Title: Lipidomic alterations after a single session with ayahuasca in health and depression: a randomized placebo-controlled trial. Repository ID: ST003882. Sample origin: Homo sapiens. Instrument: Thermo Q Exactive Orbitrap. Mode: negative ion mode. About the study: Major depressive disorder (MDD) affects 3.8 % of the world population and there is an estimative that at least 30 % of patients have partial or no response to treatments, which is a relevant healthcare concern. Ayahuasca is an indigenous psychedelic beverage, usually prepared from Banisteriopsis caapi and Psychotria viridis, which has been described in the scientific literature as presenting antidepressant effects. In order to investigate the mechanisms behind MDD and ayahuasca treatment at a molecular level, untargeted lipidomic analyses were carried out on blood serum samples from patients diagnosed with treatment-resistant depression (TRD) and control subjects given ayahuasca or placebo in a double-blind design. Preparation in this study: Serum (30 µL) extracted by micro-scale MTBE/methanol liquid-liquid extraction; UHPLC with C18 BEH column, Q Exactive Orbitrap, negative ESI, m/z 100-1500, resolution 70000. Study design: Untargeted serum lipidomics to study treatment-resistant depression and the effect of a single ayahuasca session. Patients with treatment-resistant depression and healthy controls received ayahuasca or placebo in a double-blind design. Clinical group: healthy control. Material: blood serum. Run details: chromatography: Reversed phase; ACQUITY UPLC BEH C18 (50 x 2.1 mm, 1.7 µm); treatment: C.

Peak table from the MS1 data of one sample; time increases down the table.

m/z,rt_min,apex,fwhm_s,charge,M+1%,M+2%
385.2596,12.02,3.5e5,33,-,-,-
523.2553,12.02,2.8e5,19,-,-,-
287.0445,12.02,2.6e5,7,-,-,-
329.1968,12.02,2.5e5,44,-,-,-
389.2899,12.02,2.2e5,34,-,-,-
193.9619,12.02,2.1e5,9,-,-,-
317.1239,12.02,2.1e5,7,-,-,-
257.0518,12.02,2.0e5,5,-,-,-
355.3218,12.02,1.9e5,9,-,-,-
149.0607,12.02,1.6e5,9,-,-,-
367.2852,12.03,3.9e5,48,-,-,-
394.1734,12.03,3.8e5,110,-,-,-
447.2235,12.03,3.3e5,79,-,-,-
479.3226,12.03,2.2e5,11,-,-,-
325.1056,12.03,1.5e5,7,-,-,-
213.0768,12.05,2.6e5,30,-,-,-
508.2394,12.05,2.5e5,14,-,-,-
461.3119,12.05,2.5e5,10,-,-,-
519.3168,12.05,2.4e5,16,-,-,-
261.1708,12.05,2.4e5,9,-,-,-
494.2241,12.05,2.3e5,9,-,-,-
195.1027,12.05,2.2e5,9,-,-,-
341.3058,12.05,2.2e5,18,-,-,-
345.1918,12.06,3.9e5,107,-,-,-
173.0818,12.06,3.5e5,114,-,-,-
319.1398,12.06,2.9e5,94,-,-,-
341.1603,12.06,2.7e5,50,-,-,-
459.2236,12.06,2.7e5,41,-,-,-
211.0589,12.06,2.1e5,6,-,-,-
311.1499,12.07,2.5e5,7,-,-,-
169.0506,12.07,2.4e5,12,-,-,-
377.2179,12.07,2.3e5,20,-,-,-
455.2648,12.07,2.1e5,6,-,-,-
167.0713,12.07,2.0e5,7,-,-,-
341.2332,12.08,3.8e5,116,-,-,-
214.1086,12.08,2.7e5,24,-,-,-
187.0098,12.08,2.6e5,10,-,-,-
517.2646,12.08,2.5e5,14,-,-,-
501.2703,12.08,2.3e5,18,-,-,-
457.9983,12.08,1.9e5,9,-,-,-
357.1557,12.09,3.5e5,35,-,-,-
297.1704,12.09,2.6e5,27,-,-,-
141.0534,12.09,2.6e5,12,-,-,-
287.9941,12.09,2.3e5,6,-,-,-
668.6023,12.09,2.0e5,4,-,-,-
413.2906,12.09,1.8e5,6,-,-,-
270.2522,12.10,3.8e5,92,-,-,-
213.1133,12.10,3.4e5,78,-,-,-
394.2704,12.10,2.9e5,4,-,-,-
670.5731,12.10,2.8e5,15,-,-,-
380.1570,12.10,2.2e5,19,-,-,-
459.3270,12.12,3.8e5,39,-,-,-
385.1873,12.12,3.6e5,92,-,-,-
443.2284,12.12,3.5e5,43,-,-,-
197.0819,12.12,2.9e5,34,-,-,-
383.1436,12.12,2.9e5,25,-,-,-
432.9511,12.12,2.8e5,7,-,-,-
519.1488,12.12,2.7e5,45,-,-,-
343.1398,12.12,2.7e5,31,-,-,-
431.2648,12.12,2.6e5,34,-,-,-
407.1480,12.12,2.2e5,7,-,-,-
353.2157,12.12,2.1e5,10,-,-,-
401.1814,12.13,3.8e5,105,-,-,-
531.2821,12.13,3.4e5,65,-,-,-
355.2853,12.13,3.2e5,93,-,-,-
495.4417,12.13,3.1e5,35,-,-,-
253.1434,12.13,3.0e5,72,-,-,-
112.0768,12.13,3.0e5,27,-,-,-
141.0225,12.13,2.7e5,13,-,-,-
418.2151,12.13,2.4e5,7,-,-,-
438.1978,12.13,2.4e5,8,-,-,-
436.1823,12.13,2.1e5,6,-,-,-
419.2398,12.13,2.0e5,10,-,-,-
221.1546,12.13,1.8e5,7,-,-,-
395.1661,12.13,1.8e5,5,-,-,-
313.1295,12.14,4.1e5,14,-,-,-
171.0662,12.14,3.5e5,125,-,-,-
371.2437,12.14,2.4e5,22,-,-,-
125.0608,12.14,2.0e5,8,-,-,-
264.1605,12.14,1.9e5,10,-,-,-
409.4048,12.15,2.3e5,10,-,-,-
313.2021,12.15,2.2e5,9,-,-,-
475.2911,12.15,2.2e5,14,-,-,-
355.1763,12.15,2.0e5,4,-,-,-
325.2384,12.16,4.0e5,100,-,-,-
257.2123,12.16,3.9e5,78,-,-,-
206.9945,12.16,3.3e5,29,-,-,-
125.0971,12.16,3.2e5,48,-,-,-
382.3407,12.16,2.8e5,11,-,-,-
467.3739,12.16,2.5e5,6,-,-,-
395.3528,12.16,2.3e5,14,-,-,-
427.3062,12.16,2.3e5,15,-,-,-
279.1005,12.16,2.3e5,7,-,-,-
431.1917,12.16,2.1e5,14,-,-,-
429.2492,12.18,3.7e5,87,-,-,-
173.0042,12.18,2.2e5,12,-,-,-
303.1449,12.19,3.8e5,99,-,-,-
561.3265,12.19,3.4e5,93,-,-,-
285.1708,12.19,3.4e5,72,-,-,-
461.2755,12.19,3.2e5,43,-,-,-
387.1660,12.19,3.0e5,79,-,-,-
347.2074,12.19,2.8e5,33,-,-,-
353.2697,12.19,2.6e5,7,-,-,-
311.1499,12.20,2.6e5,9,-,-,-
323.0903,12.20,2.0e5,5,-,-,-
387.2753,12.20,1.9e5,5,-,-,-
391.1974,12.21,3.4e5,73,-,-,-
255.0875,12.21,2.5e5,10,-,-,-
509.3570,12.21,2.4e5,9,-,-,-
355.1526,12.21,2.3e5,4,-,-,-
282.2521,12.21,2.2e5,10,-,-,-
150.0018,12.23,2.6e5,25,-,-,-
325.1650,12.24,2.7e5,14,-,-,-
385.2595,12.24,2.5e5,47,-,-,-
469.1576,12.24,2.3e5,19,-,-,-
443.0455,12.24,2.2e5,13,-,-,-
494.2241,12.24,2.0e5,9,-,-,-
403.2698,12.25,3.5e5,91,-,-,-
311.2591,12.25,3.2e5,92,-,-,-
127.0400,12.25,2.7e5,116,-,-,-
317.1241,12.25,2.4e5,7,-,-,-
195.1026,12.25,2.1e5,14,-,-,-
437.1947,12.25,2.0e5,12,-,-,-
291.1449,12.25,1.7e5,9,-,-,-
301.2021,12.26,3.9e5,81,-,-,-
341.1602,12.26,2.6e5,15,-,-,-
381.2294,12.26,1.7e5,7,-,-,-
269.1395,12.27,3.2e5,103,-,-,-
203.0925,12.27,2.5e5,19,-,-,-
503.2490,12.27,2.2e5,9,-,-,-
383.3166,12.27,2.1e5,12,-,-,-
271.1915,12.29,3.9e5,92,-,-,-
445.2076,12.29,3.0e5,39,-,-,-
257.2396,12.29,2.7e5,22,-,-,-
495.4419,12.29,2.7e5,18,-,-,-
149.0607,12.29,2.3e5,14,-,-,-
297.2072,12.29,2.1e5,12,-,-,-
167.0713,12.29,2.1e5,12,-,-,-
275.1137,12.29,1.6e5,6,-,-,-
269.1760,12.30,3.4e5,90,-,-,-
198.1135,12.30,3.4e5,99,-,-,-
355.2123,12.30,2.5e5,25,-,-,-
144.1110,12.30,2.5e5,35,-,-,-
361.0423,12.30,2.1e5,7,-,-,-
415.2701,12.30,2.1e5,14,-,-,-
353.0135,12.30,1.9e5,8,-,-,-
194.9887,12.30,1.9e5,4,-,-,-
225.1495,12.30,1.8e5,10,-,-,-
419.2281,12.31,3.9e5,30,-,-,-
141.0225,12.31,2.8e5,5,-,-,-
166.0873,12.31,2.5e5,14,-,-,-
439.3795,12.31,2.1e5,6,-,-,-
287.1501,12.32,3.7e5,117,-,-,-
172.1424,12.32,3.5e5,119,-,-,-
325.1421,12.32,2.0e5,11,-,-,-
424.1803,12.32,1.9e5,14,-,-,-
292.1922,12.32,1.9e5,5,-,-,-
267.1237,12.33,2.7e5,55,-,-,-
297.1346,12.33,2.5e5,44,-,-,-
313.2748,12.33,2.5e5,28,-,-,-
128.0353,12.33,2.4e5,15,-,-,-
299.1135,12.33,2.4e5,5,-,-,-
186.0311,12.33,2.1e5,28,-,-,-
287.2228,12.33,1.6e5,8,-,-,-
399.2025,12.35,3.3e5,41,-,-,-
141.0920,12.35,2.7e5,5,-,-,-
359.2438,12.35,2.6e5,25,-,-,-
418.2149,12.35,2.5e5,38,-,-,-
279.1634,12.35,2.4e5,9,-,-,-
392.1562,12.35,2.3e5,4,-,-,-
280.0400,12.35,2.3e5,17,-,-,-
266.1514,12.36,3.5e5,74,-,-,-
211.0976,12.36,2.8e5,26,-,-,-
353.1734,12.36,2.7e5,53,-,-,-
523.2555,12.36,2.7e5,16,-,-,-
201.1495,12.36,1.7e5,7,-,-,-
217.0137,12.37,3.6e5,13,-,-,-
400.9978,12.37,2.3e5,4,-,-,-
413.3271,12.37,1.9e5,14,-,-,-
137.0607,12.38,3.0e5,36,-,-,-
173.0042,12.38,2.4e5,14,-,-,-
355.1760,12.38,2.3e5,13,-,-,-
382.3407,12.38,2.2e5,22,-,-,-
222.9520,12.38,2.0e5,9,-,-,-
182.9498,12.38,1.9e5,10,-,-,-
469.0293,12.38,1.8e5,6,-,-,-
475.1756,12.39,2.2e5,7,-,-,-
399.2751,12.39,2.1e5,4,-,-,-
424.3880,12.39,1.8e5,9,-,-,-
199.1339,12.41,3.9e5,109,-,-,-
214.1085,12.41,2.6e5,13,-,-,-
519.1490,12.41,2.4e5,9,-,-,-
234.9756,12.41,2.1e5,4,-,-,-
397.2238,12.41,2.0e5,14,-,-,-
419.2400,12.41,1.8e5,6,-,-,-
173.1182,12.42,3.9e5,103,-,-,-
287.9943,12.42,2.8e5,51,-,-,-
371.2801,12.42,2.3e5,17,-,-,-
227.0537,12.43,3.2e5,38,-,-,-
133.9917,12.43,3.1e5,107,-,-,-
